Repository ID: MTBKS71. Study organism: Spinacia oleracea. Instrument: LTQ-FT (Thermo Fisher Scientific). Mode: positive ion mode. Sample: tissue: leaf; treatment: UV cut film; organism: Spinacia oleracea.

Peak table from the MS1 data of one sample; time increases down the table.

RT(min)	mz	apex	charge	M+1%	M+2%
21.77	901.431	2.7e4	-	-	-
21.77	789.848	1.7e4	-	-	-
21.77	1059.493	1.4e4	-	-	-
21.81	552.900	1.6e4	-	-	-
21.81	855.332	1.1e4	1	61	-
21.84	308.001	1.1e4	-	-	-
21.87	525.182	2.7e4	-	-	-
21.87	614.300	2.1e4	-	-	-
21.87	542.209	1.9e4	-	-	-
21.87	789.806	1.8e4	-	-	-
21.87	394.912	1.4e4	-	-	-
21.87	541.282	1.3e4	-	-	-
21.91	785.252	2.8e4	1	40	-
21.91	691.085	2.2e4	-	-	-
21.91	552.872	1.7e4	-	-	-
21.91	1105.714	1.4e4	-	-	-
21.91	502.612	1.3e4	-	-	-
21.91	921.435	1.3e4	-	-	-
21.91	460.728	1.2e4	-	-	-
21.91	425.288	1.2e4	-	-	-
21.91	368.583	9.0e3	-	-	-
21.97	995.192	1.7e4	-	-	-
22.00	691.058	2.6e4	-	-	-
22.00	1293.046	1.4e4	-	-	-
22.00	425.276	1.4e4	-	-	-
22.00	982.286	8.6e3	-	-	-
22.04	614.276	2.5e4	-	-	-
22.04	789.780	2.2e4	-	-	-
22.04	552.850	2.1e4	-	-	-
22.04	1382.078	1.7e4	-	-	-
22.04	502.592	1.6e4	-	-	-
22.04	249.206	9.9e3	-	-	-
22.07	614.288	2.9e4	-	-	-
22.07	691.072	2.9e4	-	-	-
22.07	552.860	2.4e4	-	-	-
22.07	789.794	2.3e4	-	-	-
22.07	872.285	1.9e4	1	49	-
22.07	502.601	1.9e4	-	-	-
22.07	425.280	1.8e4	-	-	-
22.07	460.718	1.8e4	-	-	-
